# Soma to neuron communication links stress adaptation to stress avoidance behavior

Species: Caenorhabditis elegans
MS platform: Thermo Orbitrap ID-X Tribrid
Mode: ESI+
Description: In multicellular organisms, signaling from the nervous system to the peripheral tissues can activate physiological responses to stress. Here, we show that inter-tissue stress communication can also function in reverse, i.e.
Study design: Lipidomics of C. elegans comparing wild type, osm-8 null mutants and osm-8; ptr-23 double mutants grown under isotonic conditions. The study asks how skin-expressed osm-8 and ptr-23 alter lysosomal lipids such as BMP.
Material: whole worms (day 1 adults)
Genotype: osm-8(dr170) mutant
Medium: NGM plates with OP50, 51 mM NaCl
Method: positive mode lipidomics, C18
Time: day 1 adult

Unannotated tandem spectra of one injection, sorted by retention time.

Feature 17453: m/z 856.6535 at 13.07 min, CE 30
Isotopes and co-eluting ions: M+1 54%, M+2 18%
* 423.7483 = 8
* 263.9317 = 8
* 235.1993 = 7
* 185.0772 = 23
* 184.0730 = 100
* 134.1796 = 8

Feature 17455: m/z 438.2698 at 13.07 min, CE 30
* 315.7734 = 87
* 300.3354 = 84
* 239.1469 = 100
* 137.0309 = 75
* 133.0863 = 86
* 59.9459 = 73

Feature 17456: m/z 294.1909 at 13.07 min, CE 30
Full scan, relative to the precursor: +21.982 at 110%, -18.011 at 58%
* 265.4402 = 100
* 199.5935 = 96
* 123.8284 = 82
* 67.6865 = 75

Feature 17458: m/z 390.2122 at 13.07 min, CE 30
* 282.7125 = 15
* 167.0346 = 13
* 149.0229 = 100
* 71.0855 = 17

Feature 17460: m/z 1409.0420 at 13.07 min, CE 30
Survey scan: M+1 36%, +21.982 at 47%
* 1234.8257 = 22
* 564.5109 = 69
* 563.5049 = 100

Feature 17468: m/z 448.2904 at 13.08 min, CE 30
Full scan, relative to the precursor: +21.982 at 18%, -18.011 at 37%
* 425.6974 = 47
* 97.0644 = 38
* 88.1119 = 100
* 62.9346 = 37

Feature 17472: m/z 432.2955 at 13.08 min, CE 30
* 212.9137 = 31
* 168.7501 = 34
* 161.4416 = 31
* 142.1899 = 32
* 124.3230 = 35
* 88.1117 = 100
* 83.3719 = 34
* 50.3780 = 36

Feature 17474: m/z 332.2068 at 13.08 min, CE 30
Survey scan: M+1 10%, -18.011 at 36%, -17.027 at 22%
* 144.9095 = 87
* 114.4378 = 100
* 88.7752 = 79

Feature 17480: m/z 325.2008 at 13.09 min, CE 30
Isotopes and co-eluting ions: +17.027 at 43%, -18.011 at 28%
* 238.2021 = 77
* 187.6407 = 88
* 153.6610 = 100
* 82.8491 = 75
* 66.3566 = 77
* 57.5229 = 94
* 54.6530 = 73

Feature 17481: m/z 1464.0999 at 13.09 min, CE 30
* 760.5861 = 12
* 456.2287 = 6
* 406.4136 = 6
* 184.0730 = 100

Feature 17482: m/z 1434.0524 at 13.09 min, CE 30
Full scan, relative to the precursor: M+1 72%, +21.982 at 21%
* 633.6542 = 9
* 589.5186 = 100
* 587.7530 = 8
* 563.5027 = 94
* 212.0644 = 7
* 184.0731 = 8

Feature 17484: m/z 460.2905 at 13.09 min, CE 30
* 383.3149 = 66
* 159.0652 = 100
* 139.9994 = 64
* 88.1122 = 96

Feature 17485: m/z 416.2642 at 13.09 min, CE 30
* 379.4375 = 41
* 365.6033 = 43
* 291.5497 = 48
* 145.7371 = 42
* 120.0880 = 44
* 88.1120 = 100
* 80.3465 = 42
* 64.2778 = 45

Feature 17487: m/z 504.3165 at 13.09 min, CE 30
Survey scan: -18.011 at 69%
* 406.4676 = 56
* 347.9437 = 64
* 174.1023 = 60
* 99.0449 = 71
* 88.1117 = 100

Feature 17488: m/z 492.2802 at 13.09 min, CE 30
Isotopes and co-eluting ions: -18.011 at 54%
* 295.4663 = 38
* 182.2342 = 43
* 108.1074 = 44
* 102.1273 = 100

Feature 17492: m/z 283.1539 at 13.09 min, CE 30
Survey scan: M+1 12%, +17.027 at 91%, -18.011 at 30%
* 246.5246 = 83
* 215.0888 = 82
* 185.1133 = 87
* 104.7279 = 85
* 104.5277 = 82
* 90.5550 = 100
* 87.6266 = 85
* 54.9164 = 92

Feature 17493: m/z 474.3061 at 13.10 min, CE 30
* 467.4157 = 34
* 161.0016 = 30
* 131.1690 = 38
* 88.1120 = 100
* 74.0963 = 43
* 57.9684 = 35

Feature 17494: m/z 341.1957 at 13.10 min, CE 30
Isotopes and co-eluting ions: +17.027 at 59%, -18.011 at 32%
* 253.7660 = 100
* 241.4510 = 97
* 163.8286 = 94
* 78.8521 = 86

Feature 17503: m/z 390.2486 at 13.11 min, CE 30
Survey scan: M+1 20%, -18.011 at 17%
* 229.8700 = 13
* 169.0864 = 13
* 149.0233 = 100
* 139.1816 = 11
* 127.1491 = 14
* 110.9675 = 12
* 85.0428 = 13
* 73.9834 = 17
* 71.0855 = 11
* 60.0428 = 11

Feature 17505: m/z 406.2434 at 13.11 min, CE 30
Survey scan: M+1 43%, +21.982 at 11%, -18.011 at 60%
* 307.8859 = 75
* 224.6710 = 85
* 195.1427 = 88
* 144.3804 = 86
* 121.6850 = 83
* 106.2137 = 88
* 93.4485 = 89
* 76.6853 = 77
* 57.7228 = 100

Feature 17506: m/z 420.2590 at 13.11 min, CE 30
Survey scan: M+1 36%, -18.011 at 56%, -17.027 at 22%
* 201.5592 = 80
* 88.1121 = 94
* 83.3763 = 100
* 64.6672 = 93
* 57.5676 = 89

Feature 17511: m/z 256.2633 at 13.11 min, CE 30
* 256.2637 = 100
* 242.0472 = 25
* 108.4443 = 26
* 103.6276 = 23
* 90.8899 = 24
* 89.4323 = 25
* 58.2180 = 26

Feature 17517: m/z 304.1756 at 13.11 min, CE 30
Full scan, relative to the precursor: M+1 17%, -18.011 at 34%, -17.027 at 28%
* 296.7758 = 90
* 188.0960 = 98
* 123.0809 = 100
* 53.0169 = 91

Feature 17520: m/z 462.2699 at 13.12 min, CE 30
* 346.2623 = 85
* 315.2317 = 83
* 88.1121 = 89
* 75.6494 = 100
* 59.1772 = 88
* 50.3997 = 82

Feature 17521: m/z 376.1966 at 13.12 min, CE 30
* 349.0770 = 63
* 171.2001 = 77
* 108.9515 = 69
* 88.1121 = 100

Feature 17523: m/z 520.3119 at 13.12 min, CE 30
* 250.2532 = 100
* 146.6050 = 52
* 136.7408 = 56
* 111.1552 = 47
* 97.0646 = 68
* 91.6420 = 51
* 83.7150 = 52
* 81.2744 = 60

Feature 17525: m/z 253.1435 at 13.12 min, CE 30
* 208.6912 = 100
* 103.9935 = 88
* 102.4901 = 91
* 95.5364 = 93
* 82.7651 = 100
* 72.2263 = 97
* 56.4103 = 93

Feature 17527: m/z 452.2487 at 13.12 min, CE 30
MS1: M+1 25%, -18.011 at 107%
* 418.3912 = 69
* 235.8013 = 67
* 159.1755 = 87
* 89.0599 = 100

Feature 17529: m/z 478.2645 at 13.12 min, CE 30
* 392.9473 = 26
* 320.2050 = 30
* 107.0153 = 26
* 99.0439 = 29
* 88.1122 = 100
* 53.8995 = 31

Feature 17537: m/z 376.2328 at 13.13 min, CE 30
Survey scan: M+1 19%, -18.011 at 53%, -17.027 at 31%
* 315.9676 = 82
* 225.0280 = 77
* 97.0648 = 100
* 88.1119 = 85

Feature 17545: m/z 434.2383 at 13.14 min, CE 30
* 251.3671 = 88
* 100.2910 = 100
* 65.7680 = 93
* 61.7436 = 93

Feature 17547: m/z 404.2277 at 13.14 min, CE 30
* 362.4550 = 63
* 123.9329 = 53
* 88.1120 = 100
* 79.9573 = 55
* 69.5886 = 48

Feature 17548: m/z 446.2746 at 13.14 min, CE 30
* 277.1037 = 63
* 134.0057 = 69
* 88.1122 = 100
* 76.0209 = 75

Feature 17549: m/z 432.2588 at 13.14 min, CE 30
* 291.0917 = 39
* 279.1650 = 37
* 277.3037 = 37
* 198.0445 = 38
* 119.0850 = 39
* 113.0601 = 43
* 88.1119 = 100
* 51.9915 = 46

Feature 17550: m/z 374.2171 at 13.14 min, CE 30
* 185.0285 = 59
* 108.9422 = 60
* 88.1121 = 100
* 64.0587 = 64

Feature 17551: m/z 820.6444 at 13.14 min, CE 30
* 762.5137 = 6
* 761.5085 = 46
* 638.5193 = 13
* 637.5154 = 88
* 615.5383 = 27
* 605.5511 = 12
* 465.2346 = 5
* 326.7667 = 3
* 254.9743 = 4
* 185.0772 = 4
* 184.0724 = 26
* 146.9816 = 100
* 86.0962 = 26

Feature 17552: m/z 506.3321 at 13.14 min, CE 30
* 387.9095 = 93
* 369.9390 = 86
* 351.1582 = 100
* 90.0630 = 86
* 88.1119 = 99

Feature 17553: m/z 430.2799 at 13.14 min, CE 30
* 125.9994 = 56
* 107.8532 = 52
* 102.1277 = 55
* 88.1121 = 100

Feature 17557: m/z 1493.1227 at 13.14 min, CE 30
* 1488.8939 = 14
* 1454.3816 = 12
* 1364.5017 = 13
* 1011.4581 = 14
* 1004.8292 = 12
* 963.9739 = 11
* 892.5070 = 11
* 185.0774 = 27
* 184.0731 = 100

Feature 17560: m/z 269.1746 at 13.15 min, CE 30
* 121.3360 = 100

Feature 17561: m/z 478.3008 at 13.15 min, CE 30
* 189.4582 = 29
* 164.7634 = 31
* 145.7825 = 29
* 124.7156 = 26
* 102.9375 = 23
* 102.1461 = 25
* 88.1121 = 100
* 84.0753 = 27
* 69.6338 = 29
* 63.1460 = 25

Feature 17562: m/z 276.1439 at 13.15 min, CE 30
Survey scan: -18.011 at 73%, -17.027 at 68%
* 267.0338 = 87
* 260.2490 = 83
* 247.7592 = 95
* 203.8136 = 100
* 192.2070 = 92
* 99.1155 = 97
* 91.0728 = 81
* 90.9869 = 100
* 79.9422 = 91
* 78.8975 = 80
* 71.0286 = 90
* 64.9681 = 83
* 59.0128 = 92
* 52.0486 = 91

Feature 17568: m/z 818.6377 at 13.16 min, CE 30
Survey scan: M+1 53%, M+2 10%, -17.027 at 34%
* 760.5895 = 9
* 671.1429 = 3
* 665.8114 = 3
* 397.3802 = 3
* 251.7504 = 3
* 184.0732 = 100
* 92.9694 = 3

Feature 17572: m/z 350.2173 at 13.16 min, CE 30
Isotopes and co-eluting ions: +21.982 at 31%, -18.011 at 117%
* 228.9403 = 89
* 127.8531 = 98
* 54.8812 = 100
* 52.1966 = 93

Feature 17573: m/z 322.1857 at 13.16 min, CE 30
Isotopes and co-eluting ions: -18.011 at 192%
* 146.1195 = 100
* 85.3384 = 87
* 72.8479 = 85

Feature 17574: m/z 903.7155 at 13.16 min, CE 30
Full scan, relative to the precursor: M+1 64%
* 786.6019 = 10
* 504.3476 = 18
* 497.1009 = 4
* 301.0145 = 12
* 300.0134 = 7
* 184.0732 = 100
* 145.8385 = 4

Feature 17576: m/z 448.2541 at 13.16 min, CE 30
* 302.5669 = 42
* 279.2047 = 42
* 243.3529 = 45
* 164.0512 = 44
* 88.1121 = 100
* 82.5413 = 36
* 67.2526 = 41

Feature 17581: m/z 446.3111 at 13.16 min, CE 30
* 304.6986 = 71
* 192.9738 = 75
* 185.9299 = 75
* 160.9508 = 74
* 156.9807 = 68
* 148.1039 = 70
* 140.8746 = 73
* 88.1118 = 100

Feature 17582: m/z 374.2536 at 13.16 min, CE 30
* 364.3257 = 100
* 324.5162 = 92
* 134.7700 = 100
* 97.4885 = 95
* 88.4761 = 100
* 63.6984 = 85
* 57.4220 = 89
* 51.0139 = 94

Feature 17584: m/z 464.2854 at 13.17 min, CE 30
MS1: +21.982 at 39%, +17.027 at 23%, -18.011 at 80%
* 330.0017 = 75
* 324.1181 = 72
* 200.8820 = 87
* 88.1117 = 100

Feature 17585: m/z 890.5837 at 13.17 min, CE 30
* 850.5839 = 20
* 808.5881 = 72
* 749.5143 = 70
* 625.5200 = 73
* 603.5327 = 51
* 189.1950 = 18
* 184.0737 = 32
* 149.8746 = 18
* 146.9819 = 100
* 110.0498 = 19

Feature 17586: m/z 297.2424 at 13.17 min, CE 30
* 273.0735 = 77
* 225.9603 = 99
* 210.4400 = 74
* 180.7618 = 73
* 177.2400 = 100
* 133.2958 = 75
* 126.3251 = 82
* 123.8219 = 76
* 101.5221 = 87
* 84.2321 = 68
* 83.8501 = 78
* 83.7150 = 68
* 70.3960 = 80
* 51.0209 = 71

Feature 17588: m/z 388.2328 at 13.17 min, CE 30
* 265.9107 = 33
* 263.1926 = 33
* 234.2767 = 40
* 129.9308 = 33
* 88.1119 = 100
* 70.9145 = 32
* 58.9499 = 31

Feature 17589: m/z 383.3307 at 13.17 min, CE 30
* 383.3299 = 100
* 90.9408 = 16
* 56.7098 = 16

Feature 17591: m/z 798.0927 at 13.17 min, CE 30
* 184.0733 = 100
* 86.0962 = 3

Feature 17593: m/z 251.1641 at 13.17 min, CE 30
* 66.3501 = 86
* 62.3997 = 100
* 56.1719 = 87

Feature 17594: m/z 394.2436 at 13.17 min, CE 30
* 383.8232 = 93
* 254.8036 = 100
* 143.1866 = 95
* 97.9020 = 93

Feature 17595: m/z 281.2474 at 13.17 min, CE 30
* 199.5637 = 64
* 140.8570 = 69
* 128.4682 = 73
* 104.9921 = 100
* 94.6573 = 79
* 69.4381 = 68
* 59.5174 = 62
* 51.7853 = 65

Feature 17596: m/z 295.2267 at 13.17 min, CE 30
* 288.9722 = 95
* 239.2706 = 91
* 237.1450 = 94
* 156.0173 = 98
* 153.9079 = 91
* 153.8737 = 87
* 144.0973 = 88
* 140.0926 = 100
* 127.0383 = 92
* 103.0191 = 86
* 84.8664 = 96
* 81.9523 = 92
* 76.8855 = 86
* 70.0278 = 96

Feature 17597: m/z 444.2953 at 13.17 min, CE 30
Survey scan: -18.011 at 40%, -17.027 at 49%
* 331.9337 = 100
* 175.5314 = 92
* 92.1444 = 95
* 88.1115 = 87
* 75.5171 = 88
* 63.0703 = 84
* 58.8130 = 86
* 53.1396 = 83
* 50.5935 = 82
* 50.3215 = 94

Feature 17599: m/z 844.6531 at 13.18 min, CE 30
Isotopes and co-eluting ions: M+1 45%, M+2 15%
* 786.6012 = 7
* 184.0733 = 100

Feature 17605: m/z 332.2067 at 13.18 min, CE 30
* 157.9129 = 99
* 138.0358 = 89
* 116.1059 = 92
* 114.1360 = 100
* 74.9623 = 94

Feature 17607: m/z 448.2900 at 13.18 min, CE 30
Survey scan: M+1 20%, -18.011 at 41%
* 88.1122 = 100
* 69.4742 = 49
* 57.8226 = 56
* 55.4715 = 50

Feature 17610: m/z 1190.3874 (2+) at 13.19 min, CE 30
* 809.5809 = 15
* 808.5800 = 38
* 786.6069 = 14
* 749.5073 = 16
* 625.5155 = 20
* 603.5362 = 9
* 504.3452 = 21
* 203.2535 = 7
* 184.0729 = 100

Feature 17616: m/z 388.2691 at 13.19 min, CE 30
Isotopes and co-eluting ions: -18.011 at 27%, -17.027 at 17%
* 256.3634 = 32
* 121.6093 = 30
* 88.1118 = 100
* 56.4789 = 30

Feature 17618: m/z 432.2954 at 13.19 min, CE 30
* 140.1606 = 42
* 140.1467 = 44
* 123.0818 = 46
* 88.1119 = 100
* 50.9781 = 44

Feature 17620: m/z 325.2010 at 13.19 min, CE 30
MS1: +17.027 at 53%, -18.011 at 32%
* 205.3454 = 98
* 179.5474 = 100
* 80.5258 = 96
* 64.0485 = 96
* 63.6313 = 86

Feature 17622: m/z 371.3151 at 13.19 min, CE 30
* 206.0881 = 62
* 129.0544 = 72
* 97.1080 = 51
* 88.1124 = 100
* 57.0051 = 60
* 56.9018 = 50

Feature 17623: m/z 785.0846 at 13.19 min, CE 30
* 601.5084 = 2
* 184.0731 = 100
* 184.0518 = 3
* 146.9820 = 9
* 86.0963 = 4

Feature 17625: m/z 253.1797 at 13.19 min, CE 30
* 220.9473 = 93
* 160.7615 = 88
* 134.3830 = 100
* 125.8888 = 77

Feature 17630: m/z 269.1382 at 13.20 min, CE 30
* 154.4014 = 87
* 123.8302 = 96
* 85.3359 = 94
* 71.3556 = 100
* 70.3678 = 100

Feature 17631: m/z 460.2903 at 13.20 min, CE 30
* 337.5436 = 48
* 249.3221 = 50
* 159.0655 = 100
* 144.3468 = 46
* 94.6621 = 49
* 93.2556 = 49
* 88.3859 = 44
* 62.7911 = 49

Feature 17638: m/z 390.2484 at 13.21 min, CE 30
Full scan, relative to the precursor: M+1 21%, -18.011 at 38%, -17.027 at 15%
* 257.7468 = 13
* 167.0343 = 12
* 149.0234 = 100
* 140.8941 = 10
* 120.9902 = 11
* 88.1120 = 17

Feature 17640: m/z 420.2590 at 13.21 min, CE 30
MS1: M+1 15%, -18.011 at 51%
* 311.7211 = 100
* 216.7763 = 90
* 139.1228 = 88
* 50.0540 = 86

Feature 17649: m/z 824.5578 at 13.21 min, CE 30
* 765.4772 = 4
* 185.0768 = 3
* 184.0731 = 100
* 162.9551 = 5

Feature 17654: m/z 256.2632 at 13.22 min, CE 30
* 256.2635 = 100
* 209.7935 = 22
* 126.1897 = 23
* 122.1195 = 20
* 102.6020 = 20
* 85.2124 = 24
* 79.3342 = 22
* 51.6403 = 23

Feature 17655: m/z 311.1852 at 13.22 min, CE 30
* 137.7775 = 59
* 112.9764 = 62
* 109.1013 = 100
* 56.0436 = 58
* 55.2161 = 59

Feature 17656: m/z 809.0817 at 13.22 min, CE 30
* 750.5123 = 14
* 749.5074 = 24
* 626.5198 = 24
* 625.5161 = 54
* 604.5363 = 10
* 603.5342 = 24
* 467.2540 = 5
* 265.2524 = 3
* 146.9816 = 100
* 109.1011 = 2
* 95.0854 = 3
* 86.0962 = 21

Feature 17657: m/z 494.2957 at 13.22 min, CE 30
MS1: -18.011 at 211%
* 187.9824 = 76
* 96.0039 = 92
* 95.2074 = 90
* 81.7717 = 100
* 79.1396 = 76
* 78.5242 = 78
* 75.2265 = 76
* 68.3056 = 80

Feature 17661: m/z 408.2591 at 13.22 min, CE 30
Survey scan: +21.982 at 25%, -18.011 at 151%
* 236.9419 = 100
* 228.9269 = 85
* 166.7159 = 81
* 81.4539 = 75
* 60.4514 = 85
* 59.5542 = 87
* 55.9910 = 84

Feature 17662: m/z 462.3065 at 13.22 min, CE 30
* 410.8929 = 98
* 210.7636 = 89
* 73.0325 = 100

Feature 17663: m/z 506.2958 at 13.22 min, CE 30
* 468.2105 = 53
* 338.2182 = 61
* 284.7116 = 58
* 137.1673 = 51
* 136.8181 = 58
* 129.9471 = 49
* 88.1122 = 100

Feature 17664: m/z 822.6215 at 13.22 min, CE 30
* 605.5489 = 6
* 184.0732 = 100
* 86.0965 = 3

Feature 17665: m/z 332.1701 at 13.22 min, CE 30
* 237.8683 = 71
* 197.6300 = 70
* 128.8776 = 62
* 88.1123 = 100
* 64.1680 = 76

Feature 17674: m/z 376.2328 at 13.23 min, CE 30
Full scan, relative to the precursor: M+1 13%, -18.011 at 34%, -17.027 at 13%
* 133.4406 = 99
* 128.8211 = 90
* 114.7943 = 94
* 88.1116 = 100
* 82.6203 = 96
* 78.1340 = 99

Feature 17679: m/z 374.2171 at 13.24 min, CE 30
* 292.3988 = 52
* 233.7035 = 47
* 115.8405 = 52
* 110.2216 = 47
* 88.1119 = 100

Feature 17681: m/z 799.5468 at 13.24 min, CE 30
* 195.0031 = 3
* 185.0766 = 10
* 184.0732 = 100
* 124.9998 = 2
* 86.0964 = 3

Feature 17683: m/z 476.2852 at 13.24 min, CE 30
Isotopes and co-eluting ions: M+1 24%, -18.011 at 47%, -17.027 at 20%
* 238.7017 = 91
* 233.4859 = 85
* 111.3540 = 72
* 110.5543 = 89
* 101.4018 = 84
* 62.6739 = 100
* 59.0604 = 87
* 57.8254 = 81
* 51.5322 = 90

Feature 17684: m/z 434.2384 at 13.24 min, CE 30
* 291.6988 = 35
* 143.0448 = 33
* 88.1119 = 100
* 74.0963 = 46

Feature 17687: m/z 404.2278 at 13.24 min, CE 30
* 388.6136 = 55
* 190.5959 = 50
* 105.2906 = 55
* 88.1120 = 100
* 69.5011 = 49

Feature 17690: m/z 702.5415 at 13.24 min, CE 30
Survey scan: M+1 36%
* 399.7670 = 58
* 396.7964 = 59
* 325.9030 = 57
* 237.0598 = 62
* 133.0863 = 100
* 89.0596 = 78
